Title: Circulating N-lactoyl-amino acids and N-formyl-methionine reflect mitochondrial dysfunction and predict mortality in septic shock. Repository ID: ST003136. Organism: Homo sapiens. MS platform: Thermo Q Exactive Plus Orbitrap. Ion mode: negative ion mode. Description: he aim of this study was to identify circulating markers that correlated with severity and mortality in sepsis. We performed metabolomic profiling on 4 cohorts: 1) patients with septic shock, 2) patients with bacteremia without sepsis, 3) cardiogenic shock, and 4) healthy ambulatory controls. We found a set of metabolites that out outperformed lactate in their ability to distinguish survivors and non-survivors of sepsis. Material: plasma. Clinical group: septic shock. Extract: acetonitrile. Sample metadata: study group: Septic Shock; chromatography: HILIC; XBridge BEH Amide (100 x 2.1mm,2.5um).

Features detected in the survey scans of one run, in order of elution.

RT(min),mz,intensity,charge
1.91,389.044,1.5e5,-
1.91,197.118,1.2e5,-
1.91,153.019,1.2e5,-
1.91,166.015,8.2e4,-
1.91,156.024,6.5e4,-
1.91,211.030,6.3e4,-
1.91,414.073,5.8e4,-
1.91,391.041,5.4e4,-
1.91,108.020,4.0e4,-
1.91,199.018,3.7e4,-
1.91,83.037,3.2e4,-
1.91,330.151,3.1e4,-
1.93,156.991,2.8e5,-
1.93,518.152,2.8e5,-
1.93,188.072,2.5e5,1
1.93,362.041,2.0e5,-
1.93,653.121,1.1e5,-
1.93,434.045,9.8e4,-
1.93,166.051,8.0e4,-
1.93,160.040,6.6e4,-
1.93,631.114,6.2e4,-
1.93,552.133,6.0e4,-
1.93,516.196,5.6e4,-
1.93,183.066,5.0e4,-
1.93,384.023,4.4e4,-
1.95,159.103,7.5e5,-
1.95,205.044,2.8e5,1
1.95,122.025,8.7e4,-
1.95,470.121,7.9e4,-
1.95,134.047,6.4e4,-
1.95,367.037,3.6e4,-
1.95,136.991,3.4e4,-
1.95,213.017,3.3e4,-
1.96,242.176,2.5e5,1
1.96,168.053,1.0e5,-
1.96,250.109,6.7e4,-
1.96,72.582,6.7e4,-
1.96,200.129,5.5e4,-
1.96,90.986,5.0e4,-
1.96,375.085,3.9e4,-
1.96,298.878,3.8e4,-
1.96,416.022,3.3e4,-
1.96,114.056,2.9e4,-
1.98,138.056,5.8e5,1
1.98,389.138,3.6e5,1
1.98,207.089,3.2e5,1
1.98,707.328,2.7e5,1
1.98,179.035,2.7e5,-
1.98,398.971,1.8e5,-
1.98,197.043,1.2e5,-
1.98,299.032,1.0e5,-
1.98,816.209,9.4e4,1
1.98,337.123,9.0e4,-
1.98,256.053,5.9e4,-
1.98,353.143,5.6e4,-
1.98,870.324,5.1e4,1
1.98,600.138,4.8e4,-
1.98,120.045,4.3e4,-
1.98,176.072,4.1e4,-
1.98,163.051,3.9e4,-
1.98,345.156,3.7e4,-
1.98,158.939,3.5e4,-
1.98,88.049,3.3e4,-
1.98,155.033,3.0e4,-
2.00,301.050,1.8e5,-
2.00,119.050,1.6e5,-
2.00,299.064,9.9e4,-
2.00,125.036,9.5e4,-
2.00,160.106,7.9e4,-
2.00,140.047,7.2e4,-
2.00,221.067,6.3e4,-
2.00,271.094,6.1e4,-
2.00,201.113,4.2e4,-
2.00,227.129,4.0e4,-
2.00,185.155,3.4e4,-
2.00,438.177,3.2e4,-
2.00,187.098,2.9e4,-
2.00,353.190,2.9e4,-
2.02,432.994,6.7e4,-
2.02,389.270,5.6e4,-
2.02,104.026,3.2e4,-
2.02,145.041,3.0e4,-
2.04,127.076,8.6e4,-
2.04,434.991,7.4e4,-
2.04,301.683,3.3e4,-
2.04,120.057,3.1e4,-
2.06,147.045,3.2e5,1
2.06,267.987,5.2e4,-
2.06,142.087,3.1e4,-
2.08,151.040,6.3e5,1
2.08,382.965,1.5e5,-
2.08,885.550,1.1e5,-
2.08,176.850,5.9e4,-
2.08,620.062,3.7e4,-
2.08,169.087,3.2e4,-
2.10,78.921,1.4e5,-
2.10,200.797,5.3e4,-
2.10,317.099,5.1e4,-
2.10,169.850,5.0e4,-
2.10,303.681,4.9e4,-
2.10,861.550,4.4e4,-
2.10,331.130,4.0e4,-
2.10,74.763,3.1e4,-
2.10,268.639,3.1e4,-
2.10,315.136,2.9e4,-
2.12,472.166,4.4e5,1
2.12,115.004,3.3e5,-
2.12,422.952,2.3e5,-
2.12,93.035,2.2e5,-
2.12,160.843,1.3e5,-
2.12,419.047,1.2e5,-
2.12,400.954,1.1e5,-
2.12,181.842,1.1e5,-
2.12,402.952,1.1e5,-
2.12,339.002,9.5e4,-
2.12,190.051,6.5e4,-
2.12,343.086,4.4e4,-
2.12,196.801,4.2e4,-
2.12,242.985,3.9e4,-
2.12,190.946,3.8e4,-
2.12,598.159,3.2e4,-
2.14,596.082,8.1e5,1
2.14,85.005,8.0e5,-
2.14,182.825,6.0e5,-
2.14,72.993,5.8e5,-
2.14,180.827,3.0e5,-
2.14,184.823,2.7e5,-
2.14,331.096,2.4e5,-
2.14,136.040,1.6e5,-
2.14,336.160,1.6e5,-
2.14,519.154,9.2e4,-
2.14,337.004,9.2e4,-
2.14,391.286,8.9e4,-
2.14,198.799,8.1e4,-
2.14,186.077,7.4e4,-
2.14,158.845,6.3e4,-
2.14,177.870,5.8e4,-
2.14,265.990,5.4e4,-
2.14,94.030,4.8e4,-
2.14,167.060,4.7e4,-
2.14,386.066,4.4e4,-
2.14,158.989,4.0e4,-
2.14,180.038,4.0e4,-
2.14,223.134,3.4e4,-
2.14,228.954,3.3e4,-
2.14,192.944,3.1e4,-
2.16,383.065,3.0e5,-
2.16,447.206,1.2e5,1
2.16,127.040,1.0e5,-
2.16,400.057,7.1e4,-
2.16,300.200,5.4e4,-
2.16,222.122,5.4e4,-
2.16,547.201,4.9e4,-
2.16,618.064,4.8e4,-
2.16,435.054,4.6e4,-
2.16,298.872,4.1e4,-
2.16,99.045,4.1e4,-
2.16,376.117,3.8e4,-
2.16,516.124,3.6e4,-
2.16,208.092,3.3e4,-
2.16,438.093,3.1e4,-
2.18,424.950,2.0e5,1
2.18,117.071,1.3e5,-
2.18,179.844,1.3e5,-
2.18,224.763,6.9e4,-
2.18,257.078,6.5e4,-
2.18,162.841,5.1e4,-
2.18,195.066,3.9e4,-
2.18,182.841,3.4e4,-
2.18,134.069,3.3e4,-
2.18,197.057,3.1e4,-
2.20,83.025,7.3e5,-
2.20,100.004,2.8e5,-
2.20,189.004,9.9e4,-
2.20,232.975,9.7e4,-
2.20,230.978,7.4e4,-
2.20,576.250,5.4e4,-
2.20,290.621,4.4e4,-
2.20,178.132,4.0e4,-
2.20,207.051,3.8e4,-
2.22,579.250,3.4e5,-
2.22,409.157,2.0e5,1
2.22,124.040,1.4e5,-
2.22,417.049,1.1e5,-
2.22,311.223,7.8e4,-
2.22,574.252,6.6e4,-
2.22,265.075,6.0e4,-
2.22,178.848,5.5e4,-
2.22,120.909,4.7e4,-
2.22,268.930,2.8e4,-
2.24,211.073,4.9e5,-
2.24,385.063,2.8e5,-
2.24,582.378,1.8e5,1
2.24,529.180,7.4e4,-
2.24,531.179,6.6e4,-
2.24,602.347,6.4e4,-
2.24,80.920,6.2e4,-
2.24,465.703,5.5e4,-
2.24,401.021,5.4e4,-
2.24,356.169,4.8e4,-
2.24,316.019,4.7e4,-
2.24,243.766,3.8e4,-
2.24,449.082,3.7e4,-
2.24,160.922,3.6e4,-
2.26,109.041,4.2e5,-
2.26,133.066,3.3e5,-
2.26,91.030,3.2e5,-
2.26,221.118,3.0e5,-
2.26,580.362,1.6e5,1
2.26,120.057,1.4e5,-
2.26,199.134,1.1e5,-
2.26,123.056,8.8e4,-
2.26,222.765,8.5e4,-
2.26,122.036,8.1e4,-
2.26,353.179,7.3e4,-
2.26,576.230,6.3e4,-
2.26,110.036,6.3e4,-
2.26,103.029,4.9e4,-
2.26,104.026,4.8e4,-
2.26,113.061,4.7e4,-
2.26,161.009,4.6e4,-
2.26,132.020,4.2e4,-
2.26,135.020,4.2e4,-
2.26,384.068,4.0e4,-
2.26,139.051,3.5e4,-
2.26,140.072,3.4e4,-
2.26,255.497,3.2e4,-
2.26,565.362,2.9e4,-
2.28,449.255,4.5e5,1
2.28,111.020,3.3e5,-
2.28,437.090,2.2e5,-
2.28,370.135,1.5e5,2
2.28,113.036,1.4e5,-
2.28,175.051,6.1e4,-
2.28,335.152,5.8e4,-
2.28,175.059,4.9e4,-
2.28,433.056,4.8e4,-
2.28,457.067,4.5e4,-
2.28,255.642,4.4e4,-
2.28,118.911,4.4e4,-
2.28,84.029,3.4e4,-
2.28,112.999,3.2e4,-
2.28,563.347,3.1e4,-
2.28,118.005,3.1e4,-
2.28,136.877,3.0e4,-
2.30,177.128,2.9e5,-
2.30,578.347,2.2e5,1
2.30,319.005,7.9e4,-
2.30,321.003,7.7e4,-
2.30,454.172,7.3e4,-
2.30,152.072,6.3e4,-
2.30,455.069,6.0e4,-
2.30,561.331,4.9e4,-
2.30,403.019,4.7e4,-
2.30,295.807,4.7e4,-
2.30,318.017,4.6e4,-
2.30,199.109,4.5e4,-
2.30,353.380,3.9e4,-
2.30,138.875,3.5e4,-
2.30,513.343,3.3e4,-
2.33,130.066,2.8e5,-
2.33,537.331,2.0e5,1
2.33,174.043,1.7e5,-
2.33,580.243,8.9e4,-
2.33,437.143,7.2e4,-
2.33,173.036,7.1e4,-
2.33,105.038,7.1e4,-
2.33,309.207,5.3e4,-
2.33,435.163,5.2e4,-
2.33,91.056,4.8e4,-
2.33,288.637,4.7e4,-
2.33,140.986,4.3e4,-
2.33,453.086,3.2e4,-
2.33,198.114,2.9e4,-
2.33,143.021,2.8e4,-
2.35,416.157,6.3e5,1
2.35,174.056,4.3e5,-
2.35,707.329,3.3e5,1
2.35,102.028,3.2e5,-
2.35,167.083,2.6e5,-
2.35,192.067,2.3e5,1
2.35,239.079,1.1e5,-
2.35,183.027,9.1e4,-
2.35,476.278,8.1e4,-
2.35,524.279,7.5e4,-
2.35,480.310,7.1e4,-
2.35,255.645,6.2e4,-
2.35,148.077,5.8e4,-
2.35,552.331,5.7e4,-
2.35,478.294,5.5e4,-
2.35,550.225,3.4e4,-
2.35,557.329,2.9e4,-
2.35,181.010,2.9e4,-
2.37,389.138,4.9e5,1
2.37,303.139,2.8e5,1
2.37,275.056,5.6e4,-
2.37,296.632,4.9e4,-
2.37,176.984,4.1e4,-
2.37,535.071,3.4e4,-
2.37,176.035,3.0e4,-
2.39,534.251,2.1e5,-
2.39,339.115,9.3e4,-
2.39,181.054,6.4e4,-
2.39,341.112,3.8e4,-
2.41,127.001,7.2e4,-
2.41,160.040,7.0e4,-
2.41,366.134,5.6e4,-
2.41,241.075,4.1e4,-
2.43,532.949,3.3e5,1
2.43,536.942,4.0e4,-
2.45,516.018,2.0e5,-
2.45,309.055,3.6e4,-
2.47,490.003,3.7e4,-
2.47,167.108,2.9e4,-
2.49,528.233,3.2e5,1
2.49,85.066,9.9e4,-
2.51,94.981,7.7e5,-
2.51,966.299,2.3e5,1
2.51,96.970,1.7e5,-
2.51,961.583,1.2e5,-
2.51,227.067,7.9e4,-
2.51,106.059,6.6e4,-
2.51,297.171,5.0e4,-
2.51,319.140,4.8e4,-
2.53,453.147,2.6e5,-
2.53,113.024,2.2e5,-
2.53,145.051,2.1e5,-
2.53,968.315,1.8e5,1
2.53,475.005,1.7e5,-
2.53,169.123,1.3e5,-
2.53,167.034,1.1e5,-
2.53,512.770,1.0e5,-
2.53,535.026,8.6e4,-
2.53,637.303,7.7e4,-
2.53,514.627,6.4e4,-
2.53,748.361,5.5e4,-
2.53,358.997,5.1e4,-
2.53,807.191,4.7e4,-
2.55,236.093,7.4e5,1
2.55,256.629,7.4e5,2
2.55,469.227,5.7e5,1
2.55,498.289,4.4e5,1
2.55,295.112,4.2e5,2
2.55,510.253,3.9e5,1
2.55,165.042,3.6e5,-
2.55,465.322,2.6e5,1
2.55,205.055,2.5e5,-
2.55,163.034,2.4e5,-
2.55,427.179,2.4e5,-
2.55,175.098,2.2e5,-
2.55,279.614,1.9e5,-
2.55,263.078,1.5e5,-
2.55,287.087,1.5e5,-
2.55,145.087,1.4e5,-
2.55,108.022,1.3e5,-
2.55,616.280,1.1e5,-
2.55,74.025,1.0e5,-
2.55,117.929,1.0e5,-
2.55,379.023,9.9e4,-
2.55,802.475,9.5e4,-
2.55,200.986,9.4e4,-
2.55,96.960,8.8e4,-
2.55,217.084,8.5e4,-
2.55,533.687,8.0e4,-
2.55,452.279,6.6e4,-
2.55,195.115,6.6e4,-
2.55,325.185,6.3e4,-
2.55,109.016,6.1e4,-
2.55,199.098,5.8e4,-
2.55,327.154,5.7e4,-
2.55,145.014,5.5e4,-
2.55,164.002,5.1e4,-
2.57,389.092,7.7e5,1
2.57,296.617,6.7e5,-
2.57,129.056,5.3e5,-
2.57,691.029,4.0e5,2
2.57,315.136,2.7e5,2
2.57,444.135,2.6e5,1
2.57,409.033,1.9e5,-
2.57,929.035,1.6e5,1
2.57,103.015,1.6e5,-
2.57,238.078,1.4e5,-
2.57,337.167,1.1e5,-
2.57,229.081,1.1e5,-
2.57,175.985,1.0e5,-
2.57,275.036,1.0e5,-
2.57,253.615,9.3e4,-
2.57,79.957,8.9e4,-
2.57,506.349,8.7e4,-
2.57,497.276,8.4e4,-
2.57,194.906,8.3e4,-
2.57,429.196,8.3e4,-
2.57,335.152,8.2e4,-
2.57,281.620,7.5e4,-
2.57,252.011,7.4e4,-
2.57,467.210,7.3e4,-
2.57,278.049,7.3e4,-
2.57,196.994,6.5e4,-
2.57,286.604,6.5e4,-
2.57,149.036,5.9e4,-
